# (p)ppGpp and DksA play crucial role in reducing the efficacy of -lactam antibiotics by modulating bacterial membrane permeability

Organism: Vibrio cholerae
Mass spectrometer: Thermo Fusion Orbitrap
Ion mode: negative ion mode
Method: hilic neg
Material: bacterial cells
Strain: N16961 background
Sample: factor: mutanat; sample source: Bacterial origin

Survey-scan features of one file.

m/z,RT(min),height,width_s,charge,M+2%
304.778,21.13,1.5e4,90,-,-
306.770,21.13,1.5e4,99,-,-
496.651,21.13,9.2e3,87,-,-
134.944,21.13,5.8e3,50,-,-
347.766,21.13,5.1e3,51,-,-
219.176,21.13,5.1e3,30,-,-
320.747,21.15,2.8e4,112,-,-
404.747,21.15,9.3e3,96,-,-
108.021,21.15,7.7e3,76,-,-
556.608,21.15,4.8e3,34,-,-
458.659,21.18,5.5e3,55,-,-
434.672,21.18,5.2e3,37,-,-
422.719,21.21,1.0e4,85,-,-
378.711,21.21,9.4e3,92,-,-
376.713,21.21,7.9e3,71,-,-
502.724,21.21,7.3e3,113,-,-
552.613,21.24,9.3e3,51,-,-
154.947,21.24,5.7e3,105,-,-
398.674,21.27,1.3e4,98,-,-
394.737,21.27,5.7e3,96,-,-
398.731,21.27,5.4e3,101,-,-
576.658,21.27,5.1e3,50,-,-
616.592,21.27,4.9e3,14,-,-
470.667,21.27,4.7e3,71,-,-
167.983,21.30,5.5e3,12,-,-
326.739,21.30,5.3e3,48,-,-
127.076,21.30,5.2e3,85,-,-
396.677,21.33,2.0e4,112,-,-
566.590,21.33,5.2e3,25,-,-
74.962,21.36,6.3e3,133,-,-
340.773,21.36,6.1e3,147,-,-
572.582,21.36,5.4e3,87,-,-
136.991,21.36,5.2e3,28,-,-
550.619,21.36,4.9e3,28,-,-
534.646,21.36,4.6e3,20,-,-
628.525,21.39,5.2e3,18,-,-
534.589,21.39,4.9e3,74,-,-
136.997,21.39,4.7e3,46,-,-
322.744,21.42,3.1e4,110,-,-
494.654,21.42,1.3e4,106,-,-
378.705,21.42,6.6e3,53,-,-
466.591,21.42,5.8e3,27,-,-
246.872,21.42,4.8e3,51,-,-
450.617,21.45,6.0e3,74,-,-
387.275,21.45,5.6e3,128,-,-
544.542,21.48,1.0e4,108,-,-
108.021,21.48,8.6e3,30,-,-
436.670,21.48,6.0e3,74,-,-
238.994,21.48,4.8e3,11,-,-
158.127,21.48,4.6e3,18,-,-
492.657,21.51,8.1e3,66,-,-
382.700,21.51,6.4e3,87,-,-
498.631,21.51,4.8e3,67,-,-
470.609,21.54,1.9e4,74,-,-
394.679,21.54,1.3e4,94,-,-
478.680,21.54,8.7e3,99,-,-
402.750,21.54,6.8e3,90,-,-
480.677,21.54,6.2e3,89,-,-
592.631,21.54,5.9e3,57,-,-
520.678,21.54,4.9e3,9,-,-
121.039,21.54,4.6e3,43,-,-
324.742,21.57,1.5e4,105,-,-
472.607,21.57,1.5e4,105,-,-
570.584,21.57,8.6e3,59,-,-
458.630,21.60,6.1e3,46,-,-
93.009,21.60,5.7e3,14,-,-
167.983,21.60,5.5e3,12,-,-
194.906,21.63,5.0e3,35,-,-
298.157,21.63,4.7e3,51,-,-
422.701,21.66,4.7e3,20,-,-
674.440,21.69,5.5e3,41,-,-
452.638,21.69,5.2e3,32,-,-
666.481,21.72,5.8e3,32,-,-
646.497,21.72,5.7e3,53,-,-
668.478,21.72,5.6e3,32,-,-
100.964,21.72,5.0e3,87,-,-
142.051,21.72,4.8e3,44,-,-
454.635,21.75,1.0e4,110,-,-
113.061,21.75,4.7e3,78,-,-
320.804,21.78,8.2e3,152,-,-
328.901,21.78,5.1e3,48,-,-
502.657,21.78,4.7e3,21,-,-
444.625,21.83,5.5e3,74,-,-
576.657,21.83,4.9e3,25,-,-
144.954,21.83,4.6e3,23,-,-
110.036,21.86,7.0e3,30,-,-
434.755,21.86,5.3e3,41,-,-
193.816,21.89,5.7e3,69,-,-
187.098,21.92,5.1e3,62,-,-
118.918,21.92,4.9e3,27,-,-
532.563,21.92,4.9e3,67,-,-
101.981,21.95,5.4e3,90,-,-
442.908,21.95,5.3e3,14,-,-
459.042,22.01,4.8e3,23,-,-
280.888,22.04,8.9e3,89,-,-
108.021,22.04,6.8e3,53,-,-
698.399,22.04,6.3e3,44,-,-
538.526,22.07,1.0e4,51,-,-
376.684,22.07,7.6e3,99,-,-
719.488,22.07,5.3e3,14,-,-
332.773,22.10,5.8e3,48,-,-
416.848,22.10,5.0e3,60,-,-
230.924,22.13,5.6e3,34,-,-
433.649,22.13,4.9e3,32,-,-
354.820,22.16,6.6e3,85,-,-
370.851,22.19,6.1e3,41,-,-
124.001,22.19,5.3e3,67,-,-
113.061,22.22,4.6e3,14,-,-
199.805,22.25,5.1e4,69,-,-
538.525,22.25,1.2e4,39,-,-
328.901,22.25,4.6e3,7,-,-
480.677,22.25,4.6e3,20,-,-
664.455,22.28,5.9e3,85,-,-
468.248,22.28,5.3e3,55,-,-
201.802,22.31,1.2e4,62,-,-
828.294,22.34,6.0e3,25,-,-
352.945,22.37,4.8e3,43,-,-
95.025,22.48,6.0e3,18,-,-
668.420,22.48,5.0e3,50,-,-
144.954,22.51,6.5e3,25,-,-
647.441,22.51,5.5e3,27,-,-
267.233,22.51,4.8e3,28,-,-
169.877,22.54,5.3e3,14,-,-
242.221,22.54,4.6e3,23,-,-
330.833,22.57,5.0e3,34,-,-
782.285,22.57,4.7e3,25,-,-
296.919,22.60,6.5e3,82,-,-
354.744,22.72,4.9e3,12,-,-
433.649,22.72,4.6e3,16,-,-
760.321,22.78,5.0e3,28,-,-
